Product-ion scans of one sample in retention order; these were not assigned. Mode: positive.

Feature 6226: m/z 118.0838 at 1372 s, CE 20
m/z 118.0871 I 100

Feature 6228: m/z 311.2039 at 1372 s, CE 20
m/z 311.2025 I 100

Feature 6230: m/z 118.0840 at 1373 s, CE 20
m/z 118.0868 I 100

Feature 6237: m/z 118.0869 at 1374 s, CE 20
m/z 118.0867 I 100

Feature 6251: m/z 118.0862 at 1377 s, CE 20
m/z 118.0867 I 100

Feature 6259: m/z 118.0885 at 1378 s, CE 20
m/z 118.0860 I 100

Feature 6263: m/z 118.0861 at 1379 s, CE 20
m/z 118.0868 I 100

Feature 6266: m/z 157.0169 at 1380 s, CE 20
m/z 98.9757 I 100

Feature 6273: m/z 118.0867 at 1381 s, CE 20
m/z 118.0870 I 100

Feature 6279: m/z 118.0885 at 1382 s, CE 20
m/z 118.0863 I 100

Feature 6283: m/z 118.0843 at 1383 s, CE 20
m/z 118.0875 I 100

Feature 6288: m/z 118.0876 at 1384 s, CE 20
m/z 118.0882 I 100

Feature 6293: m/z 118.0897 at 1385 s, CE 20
m/z 118.0877 I 100

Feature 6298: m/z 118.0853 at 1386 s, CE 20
m/z 118.0872 I 100,
m/z 72.0809 I 45

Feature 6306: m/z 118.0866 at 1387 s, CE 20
m/z 118.0866 I 100

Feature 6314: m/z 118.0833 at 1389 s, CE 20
m/z 118.0872 I 100

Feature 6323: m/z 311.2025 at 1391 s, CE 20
m/z 311.2002 I 100

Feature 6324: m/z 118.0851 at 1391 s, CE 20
m/z 118.0867 I 100

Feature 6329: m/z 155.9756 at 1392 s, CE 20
m/z 98.9757 I 100

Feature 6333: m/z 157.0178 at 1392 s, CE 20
m/z 98.9756 I 100

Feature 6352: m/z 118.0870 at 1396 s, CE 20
m/z 118.0871 I 100

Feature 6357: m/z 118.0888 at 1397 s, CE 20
m/z 118.0873 I 100

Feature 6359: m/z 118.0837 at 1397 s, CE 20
m/z 118.0865 I 100

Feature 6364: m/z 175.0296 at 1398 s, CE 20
m/z 118.0874 I 100

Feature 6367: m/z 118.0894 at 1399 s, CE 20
m/z 118.0867 I 100

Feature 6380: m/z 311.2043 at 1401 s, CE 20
m/z 311.1989 I 100

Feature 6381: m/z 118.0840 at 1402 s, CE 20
m/z 118.0868 I 100,
m/z 72.0812 I 58

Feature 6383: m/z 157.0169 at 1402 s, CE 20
m/z 98.9750 I 100

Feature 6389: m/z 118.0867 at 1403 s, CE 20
m/z 118.0873 I 100

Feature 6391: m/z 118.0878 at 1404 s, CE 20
m/z 118.0870 I 100

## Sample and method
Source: Homo sapiens
Mass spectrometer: Bruker Impact II QqTOF
Method: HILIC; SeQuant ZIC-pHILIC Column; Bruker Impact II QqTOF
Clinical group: compensated NAFLD-related cirrhosis
Material: serum
Sample: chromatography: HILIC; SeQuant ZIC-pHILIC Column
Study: Cirrhosis-related metabolomics study
